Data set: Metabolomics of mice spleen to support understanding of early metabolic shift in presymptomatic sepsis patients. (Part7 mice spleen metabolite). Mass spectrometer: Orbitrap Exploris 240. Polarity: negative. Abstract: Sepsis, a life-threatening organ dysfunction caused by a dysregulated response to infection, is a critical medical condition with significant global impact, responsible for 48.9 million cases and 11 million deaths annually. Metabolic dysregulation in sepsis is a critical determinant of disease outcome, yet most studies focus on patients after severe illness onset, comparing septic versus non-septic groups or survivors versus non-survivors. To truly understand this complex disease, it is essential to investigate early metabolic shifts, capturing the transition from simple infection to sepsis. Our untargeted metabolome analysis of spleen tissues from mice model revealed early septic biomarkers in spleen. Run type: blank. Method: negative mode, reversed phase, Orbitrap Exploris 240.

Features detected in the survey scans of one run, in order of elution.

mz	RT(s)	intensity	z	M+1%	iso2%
274.960	708	4.2e4	-	-	-
672.780	708	3.9e4	-	-	-
327.906	708	3.3e4	-	-	-
495.791	708	3.1e4	-	-	-
404.954	708	2.8e4	-	-	-
408.842	708	2.6e4	-	-	-
462.878	709	5.4e4	-	-	-
89.941	709	4.0e4	-	-	-
556.720	709	3.8e4	-	-	-
790.696	709	3.7e4	-	-	-
561.865	709	3.2e4	-	-	-
306.908	709	2.8e4	-	-	-
123.911	709	2.6e4	-	-	-
208.977	709	2.5e4	-	-	-
237.959	709	2.4e4	-	-	-
304.915	709	5.3e4	-	-	-
414.851	709	3.7e4	-	-	-
679.705	709	3.7e4	-	-	-
141.936	709	2.9e4	-	-	-
538.826	709	2.8e4	-	-	-
129.933	709	2.6e4	-	-	-
669.749	709	2.6e4	-	-	-
156.895	710	2.7e4	-	-	-
187.873	710	2.5e4	-	-	-
119.033	710	2.4e4	-	-	-
588.820	711	3.1e4	-	-	-
172.894	711	3.0e4	-	-	-
525.772	711	2.8e4	-	-	-
407.879	711	4.1e4	-	-	-
335.881	711	3.4e4	-	-	-
597.789	712	4.0e4	-	-	-
221.842	712	3.3e4	-	-	-
189.940	712	2.8e4	-	-	-
544.818	713	4.3e4	-	-	-
518.831	713	3.9e4	-	-	-
860.678	713	3.4e4	-	-	-
616.768	713	2.9e4	-	-	-
394.818	713	2.7e4	-	-	-
657.717	713	2.6e4	-	-	-
602.766	713	2.5e4	-	-	-
690.750	713	3.6e4	-	-	-
228.897	713	3.0e4	-	-	-
388.890	713	2.4e4	-	-	-
538.801	714	3.6e4	-	-	-
344.864	714	3.4e4	-	-	-
308.864	714	3.1e4	-	-	-
101.981	714	3.0e4	-	-	-
418.846	714	2.5e4	-	-	-
147.939	715	3.8e4	-	-	-
214.880	715	3.4e4	-	-	-
166.994	715	2.9e4	-	-	-
540.797	715	2.6e4	-	-	-
256.868	715	3.8e4	-	-	-
117.000	715	3.5e4	-	-	-
318.872	715	3.0e4	-	-	-
463.890	715	2.4e4	-	-	-
657.749	716	5.3e4	-	-	-
343.893	716	3.3e4	-	-	-
193.997	716	2.9e4	-	-	-
75.009	716	2.8e4	-	-	-
241.914	717	7.9e4	-	-	-
259.872	717	5.7e4	-	-	-
175.961	717	5.2e4	-	-	-
173.876	717	4.2e4	-	-	-
251.915	717	3.8e4	-	-	-
204.897	717	2.5e4	-	-	-
124.891	717	3.9e4	-	-	-
611.718	717	3.3e4	-	-	-
290.890	717	2.7e4	-	-	-
257.920	718	4.8e4	-	-	-
250.884	718	3.7e4	-	-	-
306.908	718	3.1e4	-	-	-
147.935	718	3.1e4	-	-	-
209.928	718	2.4e4	-	-	-
756.741	719	3.6e4	-	-	-
350.857	719	3.4e4	-	-	-
233.890	719	3.3e4	-	-	-
464.164	719	3.1e4	-	-	-
744.784	719	2.9e4	-	-	-
306.859	719	2.3e4	-	-	-
624.754	719	5.1e4	-	-	-
288.936	719	4.5e4	-	-	-
156.895	719	4.0e4	-	-	-
147.942	719	3.0e4	-	-	-
130.940	719	3.0e4	-	-	-
187.873	719	2.8e4	-	-	-
131.944	720	4.1e4	-	-	-
337.876	720	2.3e4	-	-	-
157.863	721	4.2e4	-	-	-
417.849	721	3.6e4	-	-	-
325.907	721	3.3e4	-	-	-
496.791	721	3.1e4	-	-	-
404.954	721	2.6e4	-	-	-
172.894	721	3.6e4	-	-	-
101.981	721	3.4e4	-	-	-
319.890	721	3.2e4	-	-	-
356.130	722	4.9e4	-	-	-
372.901	722	4.5e4	-	-	-
309.857	723	4.0e4	-	-	-
355.849	723	3.7e4	-	-	-
89.941	723	3.5e4	-	-	-
553.875	723	3.2e4	-	-	-
482.811	723	3.0e4	-	-	-
525.771	723	2.5e4	-	-	-
488.808	723	2.5e4	-	-	-
187.097	723	4.4e4	-	-	-
414.851	723	3.7e4	-	-	-
328.891	723	3.4e4	-	-	-
348.839	723	3.0e4	-	-	-
426.103	723	2.9e4	-	-	-
297.925	724	3.9e4	-	-	-
128.871	724	3.2e4	-	-	-
154.974	725	3.0e4	-	-	-
102.934	725	8.0e4	-	-	-
175.961	725	4.6e4	-	-	-
187.889	725	4.0e4	-	-	-
318.798	725	3.6e4	-	-	-
535.807	725	3.6e4	-	-	-
204.974	725	3.0e4	-	-	-
403.849	725	2.8e4	-	-	-
462.878	726	6.4e4	-	-	-
418.846	726	3.6e4	-	-	-
463.890	726	3.6e4	-	-	-
385.163	726	3.5e4	-	-	-
495.791	726	2.8e4	-	-	-
201.867	727	5.6e4	-	-	-
199.851	727	4.6e4	-	-	-
86.947	727	4.1e4	-	-	-
146.884	727	3.9e4	-	-	-
550.799	727	3.8e4	-	-	-
594.838	727	3.7e4	-	-	-
579.813	727	3.6e4	-	-	-
244.884	727	3.4e4	-	-	-
156.895	727	3.4e4	-	-	-
488.780	727	2.7e4	-	-	-
468.816	728	5.2e4	-	-	-
308.864	728	4.2e4	-	-	-
224.909	728	4.2e4	-	-	-
624.707	728	4.0e4	-	-	-
302.874	728	4.0e4	-	-	-
527.808	728	3.8e4	-	-	-
276.896	728	3.3e4	-	-	-
147.942	728	3.2e4	-	-	-
397.138	728	2.9e4	-	-	-
214.880	728	2.9e4	-	-	-
477.778	728	2.4e4	-	-	-
557.871	729	4.1e4	-	-	-
238.858	729	3.1e4	-	-	-
480.811	729	5.6e4	-	-	-
384.874	729	4.3e4	-	-	-
357.922	729	4.1e4	-	-	-
290.890	729	3.3e4	-	-	-
100.953	729	3.3e4	-	-	-
398.887	729	3.2e4	-	-	-
450.842	729	3.2e4	-	-	-
748.724	729	3.2e4	-	-	-
320.833	729	2.7e4	-	-	-
233.890	730	3.9e4	-	-	-
325.907	730	3.8e4	-	-	-
335.881	730	2.7e4	-	-	-
541.823	730	2.7e4	-	-	-
860.678	731	4.7e4	-	-	-
271.874	731	4.1e4	-	-	-
553.876	731	3.6e4	-	-	-
582.881	731	3.5e4	-	-	-
437.814	731	3.1e4	-	-	-
363.882	731	3.1e4	-	-	-
306.859	731	3.1e4	-	-	-
608.735	731	3.1e4	-	-	-
602.765	731	3.1e4	-	-	-
218.868	731	2.8e4	-	-	-
294.880	731	3.8e4	-	-	-
617.767	731	3.2e4	-	-	-
466.796	731	3.1e4	-	-	-
217.872	731	3.1e4	-	-	-
630.764	731	2.9e4	-	-	-
143.914	731	2.6e4	-	-	-
191.946	732	3.5e4	-	-	-
407.879	732	2.6e4	-	-	-
426.829	732	4.8e4	-	-	-
162.934	732	3.9e4	-	-	-
463.890	732	3.9e4	-	-	-
114.949	732	3.7e4	-	-	-
355.849	732	3.5e4	-	-	-
123.911	732	2.9e4	-	-	-
274.960	733	3.7e4	-	-	-
394.817	733	3.0e4	-	-	-
426.103	734	2.8e4	-	-	-
516.824	734	2.7e4	-	-	-
218.952	734	3.9e4	-	-	-
186.934	734	3.5e4	-	-	-
101.981	735	3.4e4	-	-	-
220.945	735	3.3e4	-	-	-
138.899	735	2.5e4	-	-	-
170.833	736	4.9e4	-	-	-
464.803	736	4.6e4	-	-	-
184.890	736	3.1e4	-	-	-
522.777	736	2.7e4	-	-	-
175.962	736	8.0e4	-	-	-
235.827	736	5.3e4	-	-	-
